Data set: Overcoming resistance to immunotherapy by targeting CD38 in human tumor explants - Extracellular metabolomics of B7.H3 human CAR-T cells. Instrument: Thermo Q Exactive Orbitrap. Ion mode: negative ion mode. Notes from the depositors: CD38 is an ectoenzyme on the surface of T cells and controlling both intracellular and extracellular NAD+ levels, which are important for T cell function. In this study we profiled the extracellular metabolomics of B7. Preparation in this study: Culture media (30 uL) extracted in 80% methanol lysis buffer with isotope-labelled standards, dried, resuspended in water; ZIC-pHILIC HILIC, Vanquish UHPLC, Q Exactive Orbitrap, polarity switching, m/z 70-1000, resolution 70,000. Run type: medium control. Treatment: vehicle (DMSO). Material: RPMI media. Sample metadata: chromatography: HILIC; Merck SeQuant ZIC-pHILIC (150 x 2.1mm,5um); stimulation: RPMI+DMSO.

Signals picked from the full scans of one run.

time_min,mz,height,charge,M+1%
4.60,465.181,3.1e5,-,-
4.60,395.066,3.1e5,-,-
4.62,391.014,3.3e5,-,-
4.64,115.070,1.3e6,-,-
4.64,477.052,8.9e5,1,22
4.64,113.048,5.2e5,-,-
4.64,176.028,5.1e5,1,22
4.64,333.063,4.0e5,-,-
4.64,166.051,3.6e5,-,-
4.66,169.014,5.3e5,-,-
4.66,628.183,4.7e5,-,-
4.66,443.064,3.1e5,-,-
4.68,243.051,1.8e6,1,13
4.68,227.019,7.6e5,-,-
4.68,183.030,3.1e5,-,-
4.68,225.040,3.0e5,-,-
4.68,112.047,2.7e5,-,-
4.70,399.023,8.3e5,-,-
4.70,327.128,7.6e5,-,-
4.70,99.009,7.2e5,-,-
4.70,155.002,3.7e5,-,-
4.70,235.072,3.4e5,-,-
4.72,509.078,1.1e6,1,23
4.72,115.003,9.8e5,-,-
4.72,210.040,7.4e5,-,-
4.72,218.054,3.3e5,-,-
4.74,232.924,1.9e6,-,-
4.74,117.019,1.7e6,-,-
4.74,85.029,1.2e6,-,-
4.74,151.003,6.4e5,-,-
4.74,269.030,5.1e5,-,-
4.74,499.138,5.0e5,-,-
4.74,244.099,4.3e5,-,-
4.74,161.009,3.9e5,-,-
4.74,149.994,3.4e5,-,-
4.76,463.084,9.2e5,-,-
4.76,322.077,8.0e5,-,-
4.76,277.056,3.2e5,-,-
4.76,309.022,3.0e5,-,-
4.76,310.120,2.9e5,-,-
4.78,195.049,4.8e5,-,-
4.78,258.076,4.0e5,-,-
4.78,71.019,2.7e5,-,-
4.79,164.063,1.1e6,-,-
4.79,221.030,9.2e5,-,-
4.79,288.044,7.0e5,1,26
4.79,174.056,2.9e5,-,-
4.81,570.213,1.2e6,1,34
4.81,221.066,1.2e6,-,-
4.81,312.094,3.7e5,-,-
4.81,574.143,3.2e5,-,-
4.81,185.045,2.7e5,-,-
4.83,121.052,2.1e6,-,-
4.83,171.067,2.0e6,-,-
4.83,164.079,1.9e6,-,-
4.83,163.062,1.6e6,-,-
4.83,131.036,1.5e6,-,-
4.83,157.052,1.4e6,-,-
4.83,148.051,1.4e6,-,-
4.83,101.024,1.3e6,-,-
4.83,118.041,1.3e6,-,-
4.83,130.041,1.2e6,-,-
4.83,133.052,1.1e6,-,-
4.83,159.067,9.3e5,-,-
4.83,198.078,7.8e5,-,-
4.83,244.084,7.1e5,-,-
4.83,186.078,6.7e5,-,-
4.83,197.076,6.4e5,-,-
4.83,305.096,5.3e5,-,-
4.83,110.958,4.9e5,-,-
4.83,312.108,4.8e5,-,-
4.83,173.046,4.2e5,-,-
4.83,281.098,4.1e5,-,-
4.83,164.047,4.1e5,-,-
4.83,76.779,4.0e5,-,-
4.83,153.030,3.3e5,-,-
4.83,331.047,3.2e5,-,-
4.83,83.014,3.1e5,-,-
4.83,128.054,3.1e5,-,-
4.83,240.051,2.9e5,-,-
4.83,180.066,2.9e5,-,-
4.83,220.107,2.8e5,-,-
4.83,321.081,2.6e5,-,-
4.85,310.111,1.5e6,-,-
4.85,164.061,4.7e5,-,-
4.85,150.056,4.4e5,-,-
4.85,103.999,4.3e5,-,-
4.85,164.094,3.2e5,-,-
4.85,350.036,2.6e5,-,-
4.87,573.139,8.7e5,-,-
4.87,546.154,6.6e5,1,41
4.87,141.019,4.4e5,-,-
4.87,164.083,4.0e5,-,-
4.87,231.141,3.4e5,-,-
4.87,343.088,2.8e5,-,-
4.89,307.093,1.4e6,-,-
4.89,165.069,1.1e6,-,-
4.89,265.074,9.6e5,-,-
4.89,171.030,7.1e5,-,-
4.89,233.093,6.0e5,-,-
4.89,659.222,5.2e5,1,41
4.89,745.223,4.8e5,1,37
4.89,414.098,3.6e5,-,-
4.89,279.039,3.2e5,-,-
4.89,118.066,2.8e5,-,-
4.89,78.136,2.7e5,-,-
4.91,518.127,2.3e6,1,26
4.91,232.924,2.2e6,-,-
4.91,595.172,2.1e6,1,33
4.91,173.095,1.7e6,-,-
4.91,454.066,1.5e6,-,-
4.91,154.947,1.2e6,-,-
4.91,204.064,1.1e6,1,11
4.91,273.072,8.7e5,-,-
4.91,156.075,6.9e5,-,-
4.91,307.088,5.8e5,-,-
4.91,408.141,5.6e5,-,-
4.91,265.044,5.6e5,-,-
4.91,258.007,5.5e5,-,-
4.91,410.087,5.4e5,-,-
4.91,233.924,4.6e5,-,-
4.91,323.139,3.9e5,-,-
4.91,525.066,3.8e5,-,-
4.91,153.019,3.7e5,-,-
4.91,306.058,3.6e5,-,-
4.91,125.024,3.6e5,-,-
4.91,196.052,3.6e5,-,-
4.91,194.940,3.3e5,-,-
4.91,228.117,2.6e5,-,-
4.93,393.112,1.8e6,1,22
4.93,173.009,8.3e5,-,-
4.93,259.065,2.9e5,-,-
4.95,323.107,9.9e5,1,20
4.95,615.233,5.1e5,-,-
4.95,253.075,5.0e5,-,-
4.95,351.132,3.0e5,-,-
4.95,281.150,3.0e5,-,-
4.97,164.077,1.1e6,-,-
4.97,197.009,8.4e5,-,-
4.97,208.061,4.9e5,-,-
4.97,232.119,4.0e5,-,-
4.97,317.051,3.7e5,-,-
4.97,190.018,3.5e5,-,-
4.97,525.118,3.0e5,-,-
4.97,78.137,2.9e5,-,-
4.97,307.141,2.9e5,-,-
4.97,164.016,2.7e5,-,-
4.99,178.051,2.7e6,-,-
4.99,148.051,2.6e6,-,-
4.99,163.062,2.6e6,-,-
4.99,131.036,2.4e6,-,-
4.99,109.040,2.3e6,-,-
4.99,159.067,2.1e6,-,-
4.99,157.052,2.1e6,-,-
4.99,192.066,1.8e6,-,-
4.99,175.062,1.8e6,-,-
4.99,435.134,1.6e6,-,-
4.99,216.087,1.6e6,-,-
4.99,122.036,1.6e6,-,-
4.99,136.051,1.6e6,-,-
4.99,150.067,1.5e6,-,-
4.99,134.036,1.4e6,-,-
4.99,458.150,1.4e6,-,-
4.99,189.078,1.3e6,-,-
4.99,118.041,1.3e6,-,-
4.99,133.052,1.2e6,-,-
4.99,120.056,1.2e6,-,-
4.99,202.073,1.2e6,-,-
4.99,130.041,1.2e6,-,-
4.99,333.091,1.1e6,-,-
4.99,200.093,1.1e6,-,-
4.99,173.083,1.1e6,-,-
4.99,307.127,1.1e6,-,-
4.99,162.067,1.1e6,-,-
4.99,177.078,1.0e6,-,-
4.99,186.078,9.8e5,-,-
4.99,198.078,9.3e5,-,-
4.99,147.067,8.9e5,-,-
4.99,82.041,8.7e5,-,-
4.99,187.062,8.6e5,-,-
4.99,166.062,8.1e5,-,-
4.99,229.098,7.6e5,-,-
4.99,225.089,7.4e5,-,-
4.99,210.078,7.4e5,-,-
4.99,161.046,7.2e5,-,-
4.99,201.078,7.1e5,-,-
4.99,124.051,6.9e5,-,-
4.99,160.051,6.6e5,-,-
4.99,184.062,6.3e5,-,-
4.99,169.062,6.3e5,-,-
4.99,214.073,6.2e5,-,-
4.99,172.062,6.2e5,-,-
4.99,83.025,6.1e5,-,-
4.99,144.056,6.1e5,-,-
4.99,146.072,6.1e5,-,-
4.99,91.030,6.0e5,-,-
4.99,160.062,6.0e5,-,-
4.99,95.025,6.0e5,-,-
4.99,289.101,5.6e5,-,-
4.99,105.046,5.5e5,-,-
